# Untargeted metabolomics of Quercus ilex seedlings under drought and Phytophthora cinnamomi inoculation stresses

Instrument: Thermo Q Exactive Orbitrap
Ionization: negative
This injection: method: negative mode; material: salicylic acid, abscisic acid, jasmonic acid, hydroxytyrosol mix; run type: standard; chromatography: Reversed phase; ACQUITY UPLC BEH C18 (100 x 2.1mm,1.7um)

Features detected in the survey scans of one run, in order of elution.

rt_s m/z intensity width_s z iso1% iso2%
799 232.9022 8.0e5 15 - - -
799 316.8533 5.8e5 14 - - -
799 428.8463 5.6e5 12 - - -
799 532.8412 4.5e5 15 - - -
799 207.9675 4.1e5 6 - - -
799 304.8622 3.8e5 11 - - -
799 190.8970 3.5e5 4 - - -
799 218.9324 3.1e5 19 - - -
799 262.9211 2.9e5 30 - - -
799 420.8396 2.7e5 8 - - -
799 298.8669 2.1e5 7 - - -
799 176.9081 1.8e5 18 - - -
799 186.9390 1.8e5 6 - - -
799 436.8402 1.8e5 10 - - -
799 160.8988 1.8e5 5 - - -
799 352.8617 1.7e5 8 - - -
799 201.9323 1.6e5 28 - - -
799 356.8335 1.6e5 4 - - -
799 158.9284 1.4e5 10 - - -
800 250.9440 6.5e5 8 - - -
800 118.9266 5.0e5 70 - - -
800 383.8326 4.5e5 19 - - -
800 414.8303 2.2e5 6 - - -
800 389.7985 1.7e5 25 - - -
800 128.9672 1.6e5 7 - - -
800 446.8202 1.5e5 20 - - -
800 152.9253 1.1e5 5 - - -
801 96.9662 1.1e6 8 - - -
801 132.8678 1.1e6 12 - - -
801 367.8165 8.5e5 30 - - -
801 270.8892 6.3e5 12 - - -
801 180.9309 5.1e5 12 - - -
801 210.8839 2.9e5 11 - - -
801 212.8817 2.4e5 8 - - -
801 138.9705 2.4e5 8 - - -
801 526.8239 2.3e5 12 - - -
801 97.4230 2.3e5 7 - - -
801 238.8631 1.7e5 11 - - -
801 462.7989 1.5e5 8 - - -
801 452.8146 1.5e5 9 - - -
801 230.9438 1.5e5 18 - - -
801 221.0552 1.5e5 44 - - -
801 570.7878 1.4e5 5 - - -
802 184.9569 7.4e5 10 - - -
802 197.8951 4.9e5 74 - - -
802 219.9514 4.2e5 13 - - -
802 377.8157 2.8e5 12 - - -
802 203.8889 2.5e5 13 - - -
802 159.8991 2.4e5 6 - - -
802 476.7782 1.8e5 15 - - -
802 233.8601 1.7e5 24 - - -
802 358.8693 1.5e5 6 - - -
802 360.8979 1.5e5 18 - - -
802 365.8838 1.4e5 15 - - -
802 96.9379 1.4e5 47 - - -
802 451.8204 1.3e5 6 - - -
802 497.7747 1.2e5 9 - - -
802 205.8872 1.1e5 7 - - -
803 177.9569 5.0e5 10 - - -
803 335.8449 1.9e5 20 - - -
803 296.8945 1.8e5 28 - - -
803 279.8840 1.4e5 11 - - -
803 291.8831 1.3e5 7 - - -
803 294.8711 6.2e5 26 - - -
803 278.8553 4.0e5 31 - - -
803 193.9518 3.9e5 15 - - -
803 371.8496 3.1e5 15 - - -
803 178.9401 2.7e5 33 - - -
803 242.8955 2.6e5 35 - - -
803 215.9936 1.5e5 20 - - -
803 127.0399 1.4e5 22 - - -
803 230.0287 1.1e5 31 - - -
803 331.8611 1.1e5 5 - - -
803 475.7927 1.1e5 13 - - -
803 347.7830 1.1e5 28 - - -
803 307.8561 8.5e4 6 - - -
804 202.9070 4.4e5 51 - - -
804 585.7528 3.2e5 29 - - -
804 261.8735 2.7e5 10 - - -
804 194.9003 2.7e5 58 - - -
804 194.9545 2.4e5 15 - - -
804 396.8115 1.5e5 9 - - -
804 229.8465 1.4e5 20 - - -
804 411.8331 1.3e5 27 - - -
804 393.7881 1.3e5 10 - - -
804 527.7639 1.3e5 14 - - -
805 346.8429 4.1e5 18 - - -
805 243.8960 3.0e5 35 - - -
805 338.8742 1.9e5 17 - - -
805 183.8865 1.9e5 29 - - -
805 341.8168 1.3e5 16 - - -
805 387.8172 1.1e5 8 - - -
806 296.8462 5.5e5 21 - - -
806 363.8453 5.0e5 40 - - -
806 354.8503 3.5e5 52 - - -
806 96.5185 3.3e5 17 - - -
806 97.4236 3.2e5 23 - - -
806 381.8112 2.5e5 30 - - -
806 283.8346 2.4e5 25 - - -
806 426.8069 2.3e5 24 - - -
806 324.8604 2.3e5 36 - - -
806 456.7988 2.2e5 13 - - -
806 403.7932 2.2e5 15 - - -
806 639.7653 1.8e5 23 - - -
806 316.9091 1.7e5 30 - - -
806 383.8082 1.2e5 10 - - -
806 265.8237 1.2e5 14 - - -
806 320.8252 1.0e5 26 - - -
807 563.7708 6.2e5 26 - - -
807 541.7885 5.1e5 17 - - -
807 432.7728 2.8e5 16 - - -
807 194.9556 2.7e5 16 - - -
807 336.8399 2.6e5 23 - - -
807 275.8527 2.5e5 24 - - -
807 390.8492 1.9e5 15 - - -
807 327.8238 1.9e5 29 - - -
807 356.8239 1.8e5 14 - - -
807 255.8603 1.7e5 12 - - -
807 271.0225 1.6e5 33 - - -
807 135.0298 1.2e5 7 - - -
807 117.9359 1.1e5 91 - - -
807 283.1033 1.1e5 11 - - -
807 391.8403 1.0e6 44 - - -
807 358.8195 9.8e5 33 1 11 -
807 441.8232 6.6e5 53 - - -
807 413.8223 6.2e5 30 - - -
807 284.8685 5.6e5 44 - - -
807 289.0329 3.1e5 43 - - -
807 390.9002 2.6e5 28 - - -
807 510.8587 2.5e5 15 - - -
807 152.9044 2.5e5 24 - - -
807 512.7388 1.9e5 17 - - -
807 242.9001 1.6e5 17 - - -
807 564.7104 1.4e5 18 - - -
807 475.7490 1.4e5 8 - - -
807 176.9438 1.2e5 18 - - -
808 410.7910 6.9e5 24 - - -
808 487.7758 3.4e5 15 - - -
808 205.9019 2.8e5 29 - - -
808 434.8170 2.7e5 24 - - -
808 616.6816 1.7e5 20 - - -
808 683.7286 1.3e5 20 - - -
808 249.8620 1.2e5 18 - - -
808 281.8843 1.1e5 26 - - -
808 278.8899 1.1e5 26 - - -
808 223.0457 1.0e5 12 - - -
808 294.9274 9.7e4 15 - - -
808 350.8579 8.0e4 16 - - -
809 245.8624 3.7e5 29 - - -
809 435.8040 2.9e5 19 - - -
809 334.8510 2.3e5 31 - - -
809 444.8195 2.3e5 14 - - -
809 490.7572 1.8e5 15 - - -
809 376.8323 1.7e5 28 - - -
809 341.3370 1.5e5 12 - - -
809 110.0327 1.1e5 49 - - -
809 157.0141 8.6e4 9 - - -
810 542.7287 1.6e5 25 - - -
810 319.8263 1.0e5 10 - - -
811 594.7000 1.7e5 16 - - -
811 313.8499 1.6e5 14 - - -
811 445.7600 1.6e5 27 - - -
811 291.8830 9.6e4 35 - - -
811 256.8737 6.8e5 55 - - -
811 151.8965 3.1e5 33 - - -
811 236.8611 1.7e5 24 - - -
811 118.0298 1.3e5 21 - - -
811 192.8902 1.1e5 8 - - -
811 250.9346 1.1e5 16 - - -
811 145.9236 7.9e4 9 - - -
812 401.7962 1.2e5 30 - - -
812 416.8048 1.0e5 16 - - -
812 387.1144 8.0e4 7 - - -
812 161.8971 7.9e4 7 - - -
813 103.0399 2.1e5 33 - - -
813 302.8789 1.4e5 24 - - -
814 241.9040 1.5e5 13 - - -
814 184.8896 1.3e5 52 - - -
814 193.0505 1.1e5 9 - - -
814 116.9327 1.0e5 9 - - -
814 235.0458 9.1e4 3 - - -
814 189.9316 8.8e4 4 - - -
814 138.0276 8.8e4 33 - - -
814 453.7675 8.2e4 5 - - -
815 185.9021 1.3e5 27 - - -
815 78.9577 1.0e5 7 - - -
815 532.7934 1.0e5 14 - - -
815 157.0505 1.0e5 15 - - -
815 113.1530 9.8e4 4 - - -
815 325.8533 8.5e4 4 - - -
816 161.8940 1.9e5 46 - - -
816 227.9033 1.1e5 27 - - -
816 340.8769 9.2e4 13 - - -
816 349.8244 1.7e5 21 - - -
816 377.1816 1.2e5 11 - - -
816 475.7488 1.1e5 9 - - -
817 113.5577 3.2e5 7 - - -
817 208.9309 1.1e5 14 - - -
818 113.0122 1.0e5 6 - - -
818 227.8942 9.7e4 14 - - -
819 240.8590 2.0e5 26 - - -
819 194.9553 2.0e5 17 - - -
819 164.8953 1.9e5 51 - - -
819 322.8259 1.3e5 43 - - -
819 330.8609 1.2e5 12 - - -
819 462.7628 1.1e5 11 - - -
820 359.8217 8.7e4 5 - - -
820 96.8372 8.1e4 21 - - -
820 293.8542 2.9e5 57 - - -
820 242.8595 2.8e5 35 - - -
820 191.0197 2.1e5 56 - - -
820 256.9550 9.5e4 28 - - -
820 135.0298 9.5e4 26 - - -
821 241.8832 9.0e5 65 - - -
821 336.8775 2.3e5 54 - - -
821 356.8237 1.6e5 11 - - -
821 188.8876 1.4e5 65 - - -
821 196.9327 9.8e4 29 - - -
822 265.8684 2.0e5 27 - - -
822 112.9983 1.5e5 22 - - -
822 310.9153 1.1e5 25 - - -
822 283.9131 8.7e4 16 - - -
823 661.7470 1.4e5 37 - - -
824 345.8248 3.8e5 45 - - -
824 169.9072 8.9e4 28 - - -
824 283.0070 8.0e4 16 - - -
824 244.8616 7.6e4 7 - - -
825 315.8356 2.8e5 38 - - -
825 190.8883 2.3e5 49 - - -
825 97.9595 1.2e5 52 - - -
825 387.1148 8.0e4 4 - - -
825 126.0276 2.2e5 15 - - -
825 96.9780 1.2e5 4 - - -
825 117.0555 8.8e4 43 - - -
826 194.9275 1.9e5 21 - - -
826 239.8602 1.6e5 33 - - -
826 113.0115 1.2e5 16 - - -
826 240.0804 8.5e4 12 - - -
827 247.8486 6.6e5 59 - - -
827 196.8854 3.8e5 46 - - -
827 97.4240 2.2e5 11 - - -
827 112.4209 1.3e5 23 - - -
827 254.8845 9.8e4 66 - - -
827 193.0504 8.7e4 9 - - -
828 294.8634 9.1e4 33 - - -
828 319.8263 8.9e4 11 - - -
828 238.8633 8.7e4 21 - - -
828 192.8903 8.3e4 6 - - -
828 135.8946 8.0e4 9 - - -
829 179.8921 9.9e4 25 - - -
829 128.9595 8.3e4 12 - - -
829 239.8871 7.7e4 12 - - -
830 204.8927 1.8e5 41 - - -
830 113.1226 9.2e4 13 - - -
830 321.8290 8.4e4 48 - - -
830 96.9567 1.0e5 7 - - -
830 214.9341 8.7e4 16 - - -
831 75.0087 6.2e5 64 - - -
831 113.0251 4.5e5 4 - - -
832 270.8799 1.4e5 28 - - -
832 244.8616 1.1e5 11 - - -
832 113.1530 8.8e4 7 - - -
832 223.0457 8.6e4 25 - - -
832 181.9471 7.6e4 6 - - -
833 113.5572 5.3e5 3 - - -
833 213.8876 1.7e5 44 - - -
833 343.8369 8.5e4 21 - - -
833 104.9539 7.9e4 9 - - -
834 91.4604 1.2e5 10 - - -
834 103.9203 7.8e4 7 - - -
834 98.9643 2.1e5 36 - - -
835 113.5561 6.6e5 5 - - -
835 112.4190 6.2e5 17 - - -
835 96.5189 2.6e5 9 - - -
835 113.0113 1.4e5 11 - - -
836 216.9095 1.4e5 38 - - -
836 320.8252 9.6e4 3 - - -
836 683.7285 9.3e4 16 - - -
836 385.8274 7.6e4 7 - - -
837 185.9022 9.3e4 50 - - -
837 462.7624 8.5e4 13 - - -
837 157.0506 8.3e4 9 - - -
837 177.9404 8.3e4 5 - - -
837 124.0120 8.3e4 6 - - -
838 113.5572 4.5e5 2 - - -
838 194.9557 2.0e5 26 - - -
838 116.9328 1.1e5 19 - - -
838 284.9070 8.2e4 13 - - -
839 367.8067 1.7e5 45 - - -
839 300.9317 1.1e5 9 - - -
839 281.8843 9.8e4 22 - - -
839 237.9075 9.2e4 36 - - -
839 80.9748 8.5e4 24 - - -
839 200.9402 9.4e4 13 - - -
839 377.1816 9.0e4 43 - - -
839 269.1394 8.7e4 7 - - -
839 390.8503 8.5e4 14 - - -
839 334.8917 8.3e4 7 - - -
840 96.5195 2.3e5 6 - - -
840 216.9340 8.5e4 4 - - -
841 113.5559 5.4e5 5 - - -
841 112.9593 1.0e5 18 - - -
841 160.9124 9.0e4 7 - - -
841 240.0805 7.9e4 9 - - -
841 112.9679 7.8e4 11 - - -
842 113.0116 1.6e5 9 - - -
842 208.9309 9.0e4 34 - - -
842 72.9931 8.1e4 7 - - -
843 194.9569 1.5e5 4 - - -
843 296.8198 1.1e5 46 - - -
843 305.8165 9.9e4 7 - - -
843 313.8500 9.6e4 52 - - -
843 475.7492 8.3e4 8 - - -
843 222.9154 8.1e4 14 - - -
843 91.4606 1.1e5 14 - - -
843 173.0818 7.8e4 7 - - -
844 356.8239 1.0e5 10 - - -
844 85.0295 9.0e4 23 - - -
844 235.0458 8.1e4 34 - - -
845 113.5565 5.9e5 7 - - -
845 97.4232 2.2e5 12 - - -
846 96.9568 9.3e4 7 - - -
847 112.4175 2.9e5 4 - - -
847 113.0259 1.7e5 22 - - -
847 113.1532 1.2e5 6 - - -
847 211.9658 8.0e4 8 - - -
847 187.0976 7.9e4 7 - - -
848 218.9145 8.2e4 17 - - -
848 365.8838 8.1e4 5 - - -
848 196.9327 8.0e4 7 - - -
849 170.0176 9.0e4 43 - - -
849 192.8902 8.2e4 12 - - -
849 340.8769 8.1e4 18 - - -
849 616.6819 7.6e4 12 - - -
850 116.9327 1.1e5 38 - - -
850 216.9337 9.4e4 11 - - -
850 330.9211 8.3e4 16 - - -
851 96.9379 1.1e5 47 - - -
851 683.7277 1.1e5 6 - - -
851 307.8909 9.3e4 16 - - -
853 113.1532 1.2e5 6 - - -
853 112.9593 1.1e5 7 - - -
855 116.9210 8.8e4 19 - - -
856 286.9088 8.5e4 20 - - -
857 113.1533 9.8e4 4 - - -
857 169.9072 8.3e4 19 - - -
857 144.9792 7.6e4 14 - - -
857 112.9467 1.9e5 14 - - -
857 240.0804 9.4e4 7 - - -
857 283.1033 7.9e4 5 - - -
857 322.8261 7.7e4 11 - - -
858 113.0031 8.1e4 11 - - -
858 111.9976 8.1e4 6 - - -
861 210.9162 8.8e4 12 - - -
862 96.9748 2.1e5 10 - - -
862 123.9464 9.3e4 18 - - -
862 490.7573 8.6e4 31 - - -
862 564.7102 8.2e4 7 - - -
864 113.1532 1.2e5 5 - - -
864 283.9131 7.9e4 29 - - -
864 161.9356 7.7e4 13 - - -
864 302.8790 7.7e4 3 - - -
865 195.0508 8.1e4 17 - - -
867 75.0087 6.0e5 14 - - -
867 112.9975 1.7e5 46 - - -
868 430.7831 8.3e4 6 - - -
868 135.9018 8.2e4 8 - - -
871 607.7334 9.2e4 12 - - -
871 310.8816 8.7e4 26 - - -
872 89.0244 1.0e6 24 - - -
872 112.4201 1.8e5 5 - - -
873 485.7866 7.7e4 24 - - -
874 116.9210 8.3e4 25 - - -
875 118.9266 4.0e5 14 - - -
875 281.8845 9.1e4 25 - - -
875 140.9764 8.9e4 17 - - -
875 146.9612 8.0e4 11 - - -
875 113.0040 7.8e4 28 - - -
875 216.9340 7.9e4 8 - - -
875 252.9045 7.7e4 6 - - -
877 113.0252 5.8e5 6 - - -
877 185.1182 7.6e4 25 - - -
877 207.8982 7.6e4 16 - - -
878 358.8693 7.6e4 13 - - -
879 91.4607 9.1e4 16 - - -
879 173.0818 8.4e4 16 - - -
879 75.0087 5.7e5 10 - - -
879 113.5583 3.0e5 8 - - -
879 113.1534 9.7e4 7 - - -
883 216.9329 1.1e5 17 - - -
884 129.0558 8.8e4 7 - - -
885 223.0457 9.9e4 34 - - -
886 118.9266 3.9e5 12 - - -
887 113.0118 1.4e5 11 - - -
887 284.9072 7.9e4 24 - - -
888 113.5564 8.9e5 5 - - -
888 112.4197 8.9e5 3 - - -
888 112.9455 2.9e5 35 - - -
888 96.5195 2.6e5 6 - - -
889 113.1532 1.1e5 7 - - -
890 75.0087 6.0e5 4 - - -
890 200.9401 7.6e4 5 - - -
891 456.7988 7.9e4 7 - - -
895 113.1532 1.0e5 4 - - -
